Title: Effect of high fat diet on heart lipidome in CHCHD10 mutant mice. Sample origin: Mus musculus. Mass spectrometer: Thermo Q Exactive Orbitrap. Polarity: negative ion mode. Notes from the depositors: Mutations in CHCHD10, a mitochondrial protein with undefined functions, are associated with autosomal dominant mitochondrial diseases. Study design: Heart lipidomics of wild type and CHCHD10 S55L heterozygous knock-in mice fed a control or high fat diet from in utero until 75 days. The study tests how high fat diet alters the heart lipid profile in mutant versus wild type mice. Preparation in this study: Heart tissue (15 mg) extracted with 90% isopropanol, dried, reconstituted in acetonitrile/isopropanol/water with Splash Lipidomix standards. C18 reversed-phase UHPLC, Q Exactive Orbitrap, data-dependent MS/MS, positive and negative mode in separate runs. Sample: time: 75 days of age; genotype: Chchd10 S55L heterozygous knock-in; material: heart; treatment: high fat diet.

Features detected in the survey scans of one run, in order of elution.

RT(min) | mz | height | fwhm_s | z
6.10 | 556.318 | 1.5e5 | 7 | -
6.10 | 618.318 | 1.3e5 | 7 | -
6.10 | 651.326 | 9.5e4 | 6 | -
6.10 | 696.305 | 7.1e4 | 6 | -
6.10 | 686.306 | 6.8e4 | 7 | 1
6.10 | 650.308 | 6.3e4 | 6 | -
6.10 | 719.313 | 5.5e4 | 6 | -
6.10 | 718.295 | 4.7e4 | 6 | -
6.10 | 714.278 | 4.5e4 | 8 | -
6.10 | 764.293 | 3.9e4 | 6 | -
6.12 | 299.259 | 1.5e5 | 13 | 1
6.12 | 677.280 | 7.0e4 | 9 | -
6.14 | 1061.680 | 2.3e5 | 7 | 1
6.14 | 460.283 | 1.8e5 | 7 | 1
6.14 | 1129.666 | 1.2e5 | 6 | 1
6.14 | 654.311 | 8.5e4 | 8 | -
6.14 | 624.352 | 7.5e4 | 8 | -
6.14 | 650.261 | 4.4e4 | 7 | -
6.14 | 619.340 | 4.1e4 | 8 | -
6.16 | 452.278 | 3.1e5 | 7 | 1
6.16 | 660.290 | 2.3e5 | 9 | 1
6.16 | 744.293 | 1.9e5 | 9 | 1
6.16 | 688.261 | 1.6e5 | 8 | 1
6.16 | 692.280 | 1.6e5 | 9 | -
6.16 | 685.253 | 1.4e5 | 9 | -
6.16 | 1530.994 | 1.1e5 | 5 | 1
6.16 | 806.263 | 1.0e5 | 8 | -
6.16 | 686.259 | 1.0e5 | 8 | -
6.16 | 820.518 | 8.7e4 | 8 | -
6.16 | 1119.627 | 8.7e4 | 6 | -
6.16 | 754.249 | 6.8e4 | 8 | -
6.16 | 1239.625 | 5.9e4 | 7 | -
6.16 | 628.347 | 5.7e4 | 8 | -
6.16 | 615.279 | 5.7e4 | 6 | -
6.16 | 655.298 | 5.7e4 | 7 | -
6.16 | 540.667 | 5.5e4 | 6 | -
6.16 | 683.265 | 5.4e4 | 6 | -
6.16 | 294.179 | 5.2e4 | 6 | -
6.16 | 407.220 | 4.5e4 | 7 | -
6.16 | 690.005 | 4.1e4 | 30 | -
6.18 | 1103.650 | 5.0e5 | 6 | 1
6.18 | 624.292 | 3.6e5 | 9 | -
6.18 | 625.311 | 3.2e5 | 8 | 1
6.18 | 670.289 | 3.0e5 | 8 | 1
6.18 | 1052.654 | 2.4e5 | 7 | 1
6.18 | 1171.639 | 2.0e5 | 7 | 1
6.18 | 435.252 | 1.6e5 | 12 | 1
6.18 | 1025.633 | 1.5e5 | 6 | 1
6.18 | 1120.639 | 1.4e5 | 7 | 1
6.18 | 1087.634 | 1.4e5 | 6 | 1
6.18 | 693.296 | 1.3e5 | 9 | 1
6.18 | 666.277 | 1.1e5 | 8 | -
6.18 | 1093.621 | 8.7e4 | 7 | -
6.18 | 753.242 | 8.5e4 | 7 | -
6.18 | 584.359 | 8.3e4 | 6 | -
6.18 | 1187.612 | 8.2e4 | 7 | 1
6.18 | 681.259 | 7.8e4 | 5 | -
6.18 | 681.410 | 7.5e4 | 9 | -
6.18 | 1165.620 | 7.3e4 | 6 | -
6.18 | 834.533 | 7.3e4 | 8 | -
6.18 | 1155.621 | 7.2e4 | 8 | -
6.18 | 727.265 | 6.8e4 | 8 | -
6.18 | 749.247 | 6.6e4 | 7 | -
6.18 | 822.235 | 6.0e4 | 6 | -
6.18 | 806.502 | 5.3e4 | 7 | -
6.18 | 708.246 | 5.1e4 | 7 | -
6.18 | 541.299 | 4.8e4 | 6 | -
6.18 | 1233.606 | 4.4e4 | 5 | -
6.18 | 1161.607 | 4.3e4 | 5 | -
6.18 | 841.389 | 4.3e4 | 8 | -
6.18 | 456.311 | 4.1e4 | 6 | -
6.18 | 687.280 | 4.1e4 | 7 | -
6.20 | 598.289 | 2.0e5 | 9 | -
6.20 | 738.277 | 1.4e5 | 9 | 1
6.20 | 728.278 | 8.7e4 | 9 | -
6.20 | 600.287 | 7.3e4 | 8 | -
6.20 | 496.364 | 6.8e4 | 7 | -
6.20 | 710.244 | 5.8e4 | 7 | -
6.20 | 761.281 | 5.8e4 | 10 | -
6.20 | 709.269 | 5.2e4 | 7 | -
6.20 | 641.282 | 5.1e4 | 9 | -
6.20 | 540.001 | 4.9e4 | 7 | -
6.20 | 722.262 | 4.1e4 | 7 | -
6.20 | 642.299 | 4.0e4 | 7 | -
6.22 | 528.310 | 3.5e5 | 8 | 1
6.22 | 307.264 | 9.3e4 | 7 | -
6.22 | 325.275 | 9.2e4 | 12 | -
6.22 | 760.267 | 8.1e4 | 10 | -
6.22 | 638.368 | 7.4e4 | 10 | -
6.22 | 812.281 | 5.8e4 | 9 | -
6.22 | 236.105 | 5.8e4 | 26 | -
6.22 | 351.221 | 5.5e4 | 9 | -
6.22 | 646.338 | 4.7e4 | 10 | -
6.22 | 755.265 | 4.1e4 | 9 | -
6.24 | 269.212 | 1.7e5 | 8 | 1
6.24 | 1058.694 | 4.3e4 | 7 | -
6.26 | 1068.723 | 3.8e5 | 7 | 1
6.26 | 1136.710 | 1.7e5 | 6 | 1
6.26 | 1085.713 | 7.2e4 | 7 | 1
6.26 | 786.302 | 6.5e4 | 6 | 1
6.26 | 867.592 | 4.2e4 | 11 | -
6.28 | 725.340 | 1.9e5 | 8 | -
6.28 | 645.334 | 1.4e5 | 9 | -
6.28 | 726.357 | 1.1e5 | 9 | -
6.28 | 589.375 | 8.7e4 | 7 | -
6.28 | 639.345 | 8.5e4 | 8 | -
6.28 | 1100.775 | 7.8e4 | 6 | -
6.28 | 321.210 | 5.8e4 | 9 | -
6.28 | 710.338 | 5.6e4 | 9 | -
6.28 | 650.949 | 5.3e4 | 13 | -
6.28 | 687.371 | 4.9e4 | 9 | -
6.28 | 674.342 | 4.5e4 | 6 | -
6.30 | 625.362 | 4.7e5 | 8 | 1
6.30 | 703.349 | 2.8e5 | 8 | 1
6.30 | 484.331 | 2.7e5 | 8 | -
6.30 | 657.352 | 2.5e5 | 8 | -
6.30 | 658.369 | 2.4e5 | 9 | 1
6.30 | 1169.770 | 2.4e5 | 7 | 1
6.30 | 1013.730 | 2.1e5 | 6 | 1
6.30 | 693.349 | 1.8e5 | 11 | 1
6.30 | 631.349 | 1.7e5 | 8 | 1
6.30 | 777.352 | 1.4e5 | 9 | 1
6.30 | 570.316 | 1.2e5 | 8 | -
6.30 | 1118.773 | 1.2e5 | 6 | 1
6.30 | 771.336 | 1.1e5 | 10 | -
6.30 | 718.315 | 1.1e5 | 8 | 1
6.30 | 1237.757 | 9.5e4 | 6 | 1
6.30 | 721.321 | 9.4e4 | 8 | 1
6.30 | 699.336 | 8.6e4 | 8 | -
6.30 | 571.378 | 7.2e4 | 6 | -
6.30 | 1186.756 | 7.0e4 | 6 | -
6.30 | 761.335 | 6.5e4 | 9 | 1
6.30 | 583.314 | 6.0e4 | 8 | -
6.30 | 1091.753 | 5.9e4 | 6 | -
6.30 | 617.416 | 5.9e4 | 9 | -
6.30 | 1230.714 | 5.4e4 | 3 | -
6.30 | 794.342 | 5.3e4 | 11 | -
6.30 | 407.187 | 5.2e4 | 7 | -
6.30 | 854.289 | 4.9e4 | 6 | -
6.30 | 1153.753 | 4.8e4 | 5 | -
6.30 | 1185.743 | 4.4e4 | 6 | -
6.30 | 661.406 | 3.9e4 | 6 | -
6.30 | 562.355 | 3.9e4 | 8 | -
6.30 | 777.313 | 3.9e4 | 7 | -
6.32 | 1094.738 | 2.4e5 | 7 | 1
6.32 | 521.283 | 1.8e5 | 7 | 1
6.32 | 479.297 | 1.6e5 | 8 | -
6.32 | 640.371 | 1.3e5 | 8 | -
6.32 | 599.298 | 1.2e5 | 7 | -
6.32 | 556.319 | 1.1e5 | 7 | -
6.32 | 618.318 | 1.1e5 | 9 | -
6.32 | 1162.726 | 9.6e4 | 6 | 1
6.32 | 1006.686 | 7.3e4 | 5 | 1
6.32 | 288.292 | 5.6e4 | 7 | -
6.32 | 1111.726 | 5.2e4 | 6 | -
6.32 | 760.325 | 4.9e4 | 7 | -
6.32 | 221.154 | 4.5e4 | 22 | -
6.32 | 715.318 | 4.1e4 | 6 | 1
6.32 | 714.470 | 3.9e4 | 5 | -
6.34 | 634.334 | 4.9e5 | 9 | 1
6.34 | 548.301 | 4.2e5 | 8 | 1
6.34 | 583.336 | 3.0e5 | 7 | 1
6.34 | 592.362 | 2.8e5 | 8 | 1
6.34 | 506.325 | 2.1e5 | 8 | 1
6.34 | 600.324 | 7.8e4 | 11 | -
6.34 | 793.327 | 6.3e4 | 9 | -
6.34 | 650.308 | 6.0e4 | 8 | -
6.34 | 686.304 | 5.6e4 | 7 | -
6.34 | 696.304 | 5.2e4 | 7 | -
6.34 | 855.292 | 4.5e4 | 6 | -
6.34 | 839.323 | 4.5e4 | 11 | -
6.34 | 660.350 | 3.9e4 | 7 | -
6.35 | 980.671 | 2.3e5 | 6 | 1
6.35 | 973.627 | 8.2e4 | 6 | 1
6.35 | 1048.659 | 6.5e4 | 6 | -
6.35 | 928.089 | 5.2e4 | 6 | -
6.35 | 770.309 | 4.2e4 | 7 | -
6.35 | 512.363 | 4.1e4 | 9 | -
6.35 | 845.341 | 4.0e4 | 11 | -
6.37 | 713.352 | 7.8e4 | 8 | 1
6.37 | 536.239 | 6.2e4 | 7 | -
6.37 | 656.241 | 5.1e4 | 7 | -
6.37 | 604.228 | 4.2e4 | 6 | -
6.39 | 520.266 | 4.8e5 | 8 | 1
6.39 | 537.257 | 2.2e5 | 7 | 1
6.39 | 588.254 | 1.5e5 | 7 | 1
6.39 | 556.302 | 8.6e4 | 6 | -
6.39 | 572.238 | 7.0e4 | 7 | 1
6.39 | 550.256 | 6.9e4 | 8 | -
6.39 | 582.237 | 6.8e4 | 7 | -
6.39 | 510.237 | 5.4e4 | 7 | -
6.39 | 605.245 | 4.6e4 | 6 | -
6.39 | 905.565 | 4.2e4 | 5 | -
6.41 | 619.319 | 2.0e5 | 15 | 1
6.41 | 665.361 | 5.8e4 | 13 | 1
6.43 | 524.299 | 4.0e4 | 9 | -
6.45 | 295.228 | 1.6e5 | 8 | 1
6.45 | 664.420 | 6.3e4 | 8 | -
6.45 | 582.342 | 4.3e4 | 8 | -
6.47 | 584.357 | 1.4e5 | 7 | 1
6.47 | 938.625 | 9.1e4 | 7 | 1
6.47 | 960.606 | 7.4e4 | 5 | -
6.47 | 757.287 | 5.9e4 | 9 | 1
6.47 | 547.300 | 5.1e4 | 8 | -
6.47 | 395.247 | 4.2e4 | 9 | -
6.49 | 605.297 | 3.1e5 | 11 | 1
6.49 | 574.317 | 2.6e5 | 7 | -
6.49 | 689.300 | 1.9e5 | 11 | 1
6.49 | 329.047 | 1.9e5 | 8 | -
6.49 | 638.305 | 1.8e5 | 11 | 1
6.49 | 1061.652 | 1.5e5 | 8 | 1
6.49 | 1013.730 | 1.4e5 | 8 | 1
6.49 | 1009.639 | 1.0e5 | 7 | 1
6.49 | 611.284 | 9.7e4 | 9 | 1
6.49 | 673.284 | 9.4e4 | 11 | -
6.49 | 288.292 | 8.7e4 | 8 | -
6.49 | 1091.642 | 7.3e4 | 8 | 1
6.49 | 1113.622 | 7.2e4 | 7 | -
6.49 | 698.249 | 6.8e4 | 7 | -
6.49 | 531.347 | 6.0e4 | 6 | -
6.49 | 1077.627 | 5.9e4 | 7 | -
6.49 | 632.287 | 5.8e4 | 8 | -
6.49 | 773.262 | 5.5e4 | 11 | -
6.49 | 655.251 | 4.6e4 | 12 | 1
6.49 | 1129.640 | 4.6e4 | 7 | -
6.49 | 437.063 | 4.1e4 | 6 | -
6.49 | 410.162 | 3.9e4 | 13 | -
6.51 | 401.086 | 4.6e5 | 8 | 1
6.51 | 543.296 | 2.5e5 | 9 | 1
6.51 | 552.319 | 2.0e5 | 8 | -
6.51 | 683.283 | 1.8e5 | 13 | 1
6.51 | 637.287 | 1.7e5 | 9 | -
6.51 | 626.266 | 1.7e5 | 8 | 1
6.51 | 970.677 | 1.7e5 | 7 | -
6.51 | 586.289 | 1.4e5 | 9 | 1
6.51 | 1078.641 | 1.4e5 | 6 | 1
6.51 | 630.261 | 1.2e5 | 8 | 1
6.51 | 1480.008 | 1.2e5 | 5 | 1
6.51 | 992.659 | 1.1e5 | 7 | -
6.51 | 483.325 | 1.0e5 | 7 | -
6.51 | 585.263 | 9.0e4 | 9 | 1
6.51 | 671.350 | 8.6e4 | 8 | 1
6.51 | 1055.636 | 8.2e4 | 7 | -
6.51 | 1024.594 | 7.8e4 | 6 | -
6.51 | 705.274 | 7.7e4 | 11 | -
6.51 | 1006.687 | 7.3e4 | 8 | 1
6.51 | 655.294 | 6.0e4 | 12 | -
6.51 | 766.234 | 5.3e4 | 14 | -
6.51 | 610.203 | 5.2e4 | 5 | -
6.51 | 265.148 | 4.9e4 | 8 | -
6.51 | 1056.656 | 4.8e4 | 5 | -
6.51 | 548.334 | 4.5e4 | 7 | -
6.51 | 641.342 | 4.5e4 | 7 | -
6.51 | 362.875 | 4.4e4 | 14 | -
6.51 | 390.871 | 4.3e4 | 12 | -
6.51 | 309.171 | 4.0e4 | 22 | -
6.51 | 978.491 | 3.9e4 | 11 | -
6.51 | 653.252 | 3.9e4 | 9 | -
6.53 | 964.638 | 3.5e5 | 7 | 1
6.53 | 569.297 | 3.1e5 | 8 | -
6.53 | 615.295 | 2.9e5 | 9 | 1
6.53 | 986.621 | 2.3e5 | 7 | 1
6.53 | 231.932 | 2.0e5 | 41 | -
6.53 | 633.268 | 8.0e4 | 9 | 1
6.53 | 706.290 | 7.1e4 | 12 | -
6.53 | 1054.610 | 6.9e4 | 5 | -
6.53 | 536.253 | 6.1e4 | 9 | -
6.53 | 690.274 | 5.6e4 | 11 | -
6.53 | 1123.621 | 5.1e4 | 9 | -
6.53 | 559.270 | 4.8e4 | 7 | -
6.53 | 1051.622 | 4.5e4 | 6 | -
6.53 | 1002.596 | 4.4e4 | 5 | -
6.53 | 610.353 | 4.3e4 | 4 | -
6.53 | 619.223 | 4.0e4 | 4 | 1
6.55 | 546.281 | 4.6e5 | 14 | 1
6.55 | 592.362 | 2.3e5 | 9 | 1
6.55 | 563.272 | 1.9e5 | 9 | 1
6.55 | 614.269 | 1.4e5 | 14 | -
6.55 | 576.272 | 8.6e4 | 8 | -
6.55 | 654.277 | 5.3e4 | 9 | -
6.55 | 682.256 | 4.8e4 | 14 | -
6.55 | 1071.599 | 4.6e4 | 8 | -
6.55 | 506.289 | 4.1e4 | 4 | -
6.55 | 695.996 | 4.0e4 | 36 | -
6.57 | 608.253 | 7.4e4 | 12 | -
6.57 | 700.273 | 5.8e4 | 9 | -
6.57 | 598.253 | 5.6e4 | 9 | -
6.57 | 1100.603 | 5.5e4 | 6 | -
6.57 | 562.255 | 5.2e4 | 14 | -
6.59 | 1107.647 | 1.6e5 | 7 | 1
6.59 | 1085.665 | 8.7e4 | 5 | -
6.59 | 751.271 | 7.7e4 | 15 | -
6.59 | 592.325 | 7.3e4 | 9 | -
6.59 | 543.057 | 5.0e4 | 15 | -
6.59 | 464.315 | 4.9e4 | 8 | -
6.59 | 1175.634 | 4.6e4 | 5 | -
6.61 | 697.357 | 1.2e5 | 12 | 1
6.61 | 645.335 | 7.6e4 | 9 | 1
6.61 | 1199.649 | 6.7e4 | 6 | 1
6.61 | 797.266 | 6.7e4 | 6 | -
6.63 | 684.299 | 2.3e5 | 9 | 1
6.63 | 758.424 | 2.3e5 | 7 | 1
6.63 | 735.296 | 1.9e5 | 9 | 1
6.63 | 731.405 | 1.2e5 | 7 | 1
6.63 | 719.279 | 1.2e5 | 7 | 1
6.63 | 698.239 | 9.5e4 | 7 | 1
6.63 | 729.279 | 9.1e4 | 8 | 1
6.63 | 657.280 | 8.1e4 | 8 | 1
6.63 | 803.283 | 7.5e4 | 8 | 1
6.63 | 942.105 | 5.8e4 | 6 | 1
6.63 | 248.922 | 4.4e4 | 28 | -
6.63 | 819.257 | 4.2e4 | 11 | 1
6.63 | 697.290 | 3.9e4 | 6 | -
6.65 | 511.305 | 6.0e4 | 7 | 1
6.65 | 752.286 | 5.9e4 | 9 | 1
6.67 | 663.308 | 8.7e4 | 10 | 1
6.69 | 681.297 | 3.5e5 | 8 | 1
6.69 | 671.268 | 2.8e5 | 8 | 1
6.69 | 609.278 | 6.2e4 | 10 | 1
6.71 | 459.294 | 1.3e5 | 19 | 1
6.75 | 390.269 | 4.6e5 | 7 | 1
6.75 | 550.352 | 7.9e4 | 8 | 1
6.75 | 475.246 | 4.7e4 | 6 | -
6.77 | 554.347 | 4.9e5 | 8 | 1
6.77 | 526.352 | 3.3e5 | 10 | 1
6.77 | 504.310 | 6.9e4 | 8 | 1
6.77 | 594.340 | 4.0e4 | 10 | -
6.79 | 689.324 | 1.8e5 | 11 | 1
6.79 | 706.315 | 7.2e4 | 10 | 1
6.79 | 978.420 | 4.4e4 | 11 | 1
6.87 | 918.992 | 5.1e4 | 7 | -
6.89 | 521.262 | 1.5e5 | 9 | 1
6.89 | 552.368 | 1.2e5 | 9 | 1
6.89 | 694.432 | 7.4e4 | 10 | -
6.89 | 640.247 | 4.6e4 | 10 | 1
6.89 | 589.251 | 4.3e4 | 10 | -
6.91 | 511.305 | 4.3e5 | 9 | 1
6.91 | 504.272 | 3.0e5 | 10 | 1
6.91 | 572.259 | 1.1e5 | 9 | 1
6.91 | 534.261 | 4.8e4 | 10 | 1
6.91 | 579.293 | 4.6e4 | 9 | -
6.91 | 494.243 | 4.3e4 | 9 | -
6.91 | 566.242 | 4.2e4 | 7 | 1
6.93 | 956.122 | 5.0e4 | 7 | -
6.93 | 556.244 | 4.5e4 | 10 | 1
6.99 | 283.265 | 1.7e5 | 10 | 1
6.99 | 472.365 | 1.2e5 | 9 | 1
6.99 | 715.339 | 6.8e4 | 11 | 1
6.99 | 540.353 | 6.4e4 | 9 | 1
7.03 | 466.295 | 1.8e5 | 9 | 1
7.05 | 438.300 | 7.4e4 | 9 | 1
7.05 | 547.278 | 6.3e4 | 10 | 1
7.07 | 309.280 | 1.9e5 | 9 | 1
7.07 | 530.287 | 1.5e5 | 10 | 1
7.07 | 498.381 | 1.4e5 | 9 | 1
7.07 | 566.369 | 7.3e4 | 9 | 1
7.07 | 598.275 | 5.4e4 | 10 | 1
7.16 | 271.228 | 1.1e5 | 10 | 1
7.16 | 636.389 | 4.8e4 | 9 | 1
7.16 | 653.343 | 4.6e4 | 10 | 1
7.18 | 636.351 | 2.3e5 | 10 | 1
7.18 | 585.353 | 1.2e5 | 10 | 1
7.18 | 704.339 | 8.5e4 | 9 | 1
7.18 | 558.334 | 5.7e4 | 10 | -
7.18 | 508.341 | 5.7e4 | 9 | 1
7.18 | 620.335 | 4.4e4 | 10 | -
7.20 | 464.316 | 5.2e4 | 10 | 1
7.22 | 550.318 | 2.3e5 | 9 | 1
7.22 | 523.299 | 8.3e4 | 9 | -
7.26 | 437.268 | 5.7e4 | 16 | 1
7.26 | 594.379 | 4.3e4 | 9 | 1
7.32 | 626.349 | 8.4e4 | 12 | 1
7.32 | 335.296 | 4.9e4 | 9 | 1
7.32 | 524.396 | 4.9e4 | 10 | 1
7.38 | 673.367 | 6.9e4 | 17 | 1
7.40 | 594.342 | 7.2e4 | 5 | -
7.40 | 666.399 | 5.2e4 | 13 | -
7.40 | 248.961 | 3.9e4 | 51 | -
7.42 | 576.333 | 3.0e5 | 9 | 1
7.42 | 721.328 | 1.8e5 | 15 | -
7.42 | 705.310 | 8.8e4 | 15 | -
7.42 | 783.298 | 6.4e4 | 15 | -
7.42 | 551.310 | 6.3e4 | 5 | -
7.42 | 1312.674 | 5.6e4 | 13 | -
7.42 | 678.292 | 5.1e4 | 14 | -
7.42 | 762.297 | 4.8e4 | 15 | -
7.42 | 642.296 | 4.8e4 | 13 | -
7.44 | 653.341 | 4.6e5 | 14 | 1
7.44 | 297.243 | 3.3e5 | 8 | 1
7.44 | 720.311 | 2.2e5 | 13 | -
7.44 | 549.314 | 1.5e5 | 8 | -
7.44 | 694.308 | 1.3e5 | 14 | -
7.44 | 755.297 | 9.2e4 | 9 | -
7.44 | 513.337 | 8.4e4 | 8 | -
7.44 | 709.290 | 7.9e4 | 5 | 1
7.44 | 834.295 | 7.7e4 | 16 | -
7.44 | 767.312 | 7.6e4 | 13 | -
7.44 | 1190.643 | 7.3e4 | 7 | -
7.44 | 706.343 | 7.0e4 | 14 | -
7.44 | 669.314 | 6.6e4 | 13 | -
